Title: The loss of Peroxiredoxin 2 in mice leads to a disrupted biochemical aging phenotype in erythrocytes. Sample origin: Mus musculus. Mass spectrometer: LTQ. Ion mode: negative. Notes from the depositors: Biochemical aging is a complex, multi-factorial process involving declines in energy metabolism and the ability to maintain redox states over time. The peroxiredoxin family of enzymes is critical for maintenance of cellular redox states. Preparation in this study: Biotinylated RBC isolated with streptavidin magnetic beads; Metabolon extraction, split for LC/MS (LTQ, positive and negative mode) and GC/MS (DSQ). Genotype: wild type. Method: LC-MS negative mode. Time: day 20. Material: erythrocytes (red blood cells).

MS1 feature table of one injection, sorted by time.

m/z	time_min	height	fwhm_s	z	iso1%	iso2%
559.9	4.66	1.8e3	5	-	-	-
671.4	4.66	1.5e3	4	-	-	-
701.5	4.66	1.4e3	4	-	-	-
434.9	4.66	1.3e3	9	-	-	-
265.3	4.67	3.6e3	6	-	-	-
417.3	4.67	3.1e3	9	-	-	-
354.8	4.67	2.5e3	3	-	-	-
416.2	4.67	1.8e3	4	-	-	-
385.9	4.67	1.8e3	5	-	-	-
466.5	4.67	1.8e3	11	-	-	-
369.4	4.67	1.7e3	6	-	-	-
552.0	4.67	1.5e3	2	-	-	-
425.6	4.67	1.3e3	10	-	-	-
329.8	4.68	2.9e3	8	-	-	-
304.1	4.68	2.6e3	2	-	-	-
325.1	4.68	2.4e3	2	-	-	-
419.2	4.68	2.1e3	7	-	-	-
348.2	4.68	1.8e3	3	-	-	-
671.9	4.68	1.7e3	3	-	-	-
537.2	4.68	1.7e3	2	-	-	-
387.6	4.68	1.6e3	7	-	-	-
542.1	4.68	1.6e3	3	-	-	-
714.6	4.68	1.3e3	2	-	-	-
547.5	4.68	1.3e3	3	-	-	-
309.2	4.68	3.2e3	3	-	-	-
501.9	4.68	2.4e3	18	-	-	-
516.5	4.68	2.2e3	2	-	-	-
222.1	4.68	2.0e3	3	-	-	-
686.7	4.68	1.9e3	2	-	-	-
505.2	4.68	1.7e3	4	-	-	-
323.2	4.68	1.6e3	13	-	-	-
448.2	4.68	1.6e3	5	-	-	-
589.2	4.68	1.5e3	5	-	-	-
357.5	4.68	1.4e3	3	-	-	-
613.1	4.68	1.4e3	3	-	-	-
524.1	4.69	9.5e3	3	1	35	19
333.6	4.69	4.4e3	32	-	-	-
273.0	4.69	3.2e3	4	-	-	-
502.4	4.69	2.7e3	8	-	-	-
396.2	4.69	2.6e3	10	-	-	-
